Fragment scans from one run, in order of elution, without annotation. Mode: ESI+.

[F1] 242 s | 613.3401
BEGIN PEAKS
> 613.3377, 1000
> 317.0636, 51
END PEAKS

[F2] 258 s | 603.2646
BEGIN PEAKS
> 433.1761, 40
> 417.1647, 39
> 416.1663, 211
> 415.1638, 1000
> 264.0845, 52
> 263.0795, 323
> 246.0708, 52
> 245.0693, 467
> 228.0638, 35
> 227.0589, 307
> 209.0455, 28
END PEAKS

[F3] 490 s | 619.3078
BEGIN PEAKS
> 619.3110, 1000
> 617.3884, 41
> 499.3623, 99
END PEAKS

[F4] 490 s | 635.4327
BEGIN PEAKS
> 635.4333, 1000
> 553.2953, 37
> 339.1576, 50
END PEAKS

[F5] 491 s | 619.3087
BEGIN PEAKS
> 619.3088, 1000
> 617.4238, 35
> 499.3603, 98
END PEAKS

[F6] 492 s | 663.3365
BEGIN PEAKS
> 663.3345, 1000
> 661.4363, 32
> 544.3824, 21
> 543.3812, 42
END PEAKS

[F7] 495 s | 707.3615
BEGIN PEAKS
> 707.3617, 1000
> 705.4700, 109
> 608.4216, 52
> 607.4176, 53
> 588.4139, 51
> 177.1122, 59
END PEAKS

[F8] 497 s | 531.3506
BEGIN PEAKS
> 531.3506, 1000
> 529.3707, 121
END PEAKS

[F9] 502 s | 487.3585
BEGIN PEAKS
> 487.3592, 1000
> 485.3400, 179
> 407.1639, 46
END PEAKS

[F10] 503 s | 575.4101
BEGIN PEAKS
> 575.4110, 1000
> 573.3953, 155
> 177.1104, 79
END PEAKS

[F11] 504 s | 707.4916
BEGIN PEAKS
> 707.4907, 1000
> 705.4704, 60
END PEAKS

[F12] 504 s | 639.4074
BEGIN PEAKS
> 639.4073, 1000
> 133.0808, 59
END PEAKS

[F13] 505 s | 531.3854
BEGIN PEAKS
> 531.3861, 1000
> 529.3679, 46
> 133.0859, 25
END PEAKS

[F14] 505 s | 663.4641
BEGIN PEAKS
> 663.4651, 1000
> 661.4595, 43
END PEAKS

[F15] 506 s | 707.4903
BEGIN PEAKS
> 707.4906, 1000
> 705.4926, 65
END PEAKS

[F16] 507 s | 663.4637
BEGIN PEAKS
> 663.4637, 1000
> 661.4545, 52
END PEAKS

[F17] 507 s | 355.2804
BEGIN PEAKS
> 355.2801, 455
> 353.3516, 1000
> 353.2649, 48
END PEAKS

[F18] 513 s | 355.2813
BEGIN PEAKS
> 355.2809, 919
> 353.3517, 1000
> 353.2668, 40
END PEAKS

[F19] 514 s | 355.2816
BEGIN PEAKS
> 355.2809, 1000
> 353.3522, 842
> 353.2688, 38
> 207.0503, 30
END PEAKS

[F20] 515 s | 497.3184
BEGIN PEAKS
> 497.3180, 1000
> 494.3170, 53
> 289.1636, 47
> 188.0995, 53
> 177.1082, 57
END PEAKS

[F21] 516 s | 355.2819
BEGIN PEAKS
> 355.2810, 1000
> 353.3518, 482
> 353.2683, 51
> 230.1353, 41
END PEAKS

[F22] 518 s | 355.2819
BEGIN PEAKS
> 355.2811, 1000
> 353.3517, 501
> 353.2661, 44
> 148.0895, 41
END PEAKS

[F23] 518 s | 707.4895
BEGIN PEAKS
> 707.4900, 1000
END PEAKS

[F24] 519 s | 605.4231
BEGIN PEAKS
> 605.4225, 1000
END PEAKS

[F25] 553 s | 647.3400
BEGIN PEAKS
> 647.3394, 1000
> 527.3907, 53
END PEAKS

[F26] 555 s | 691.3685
BEGIN PEAKS
> 691.3663, 1000
> 571.4209, 38
> 133.0888, 42
END PEAKS

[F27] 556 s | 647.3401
BEGIN PEAKS
> 647.3397, 1000
> 528.4113, 49
> 527.3900, 66
END PEAKS

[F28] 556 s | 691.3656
BEGIN PEAKS
> 691.3646, 1000
> 571.4178, 42
END PEAKS

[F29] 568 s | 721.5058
BEGIN PEAKS
> 721.5051, 1000
> 720.4404, 96
END PEAKS

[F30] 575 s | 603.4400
BEGIN PEAKS
> 603.4437, 1000
> 599.8743, 11
END PEAKS

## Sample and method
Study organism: Homo sapiens
Mass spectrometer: maXis
Run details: health: asthma; material: child mattress dust
Study: Mattress Dust
Repository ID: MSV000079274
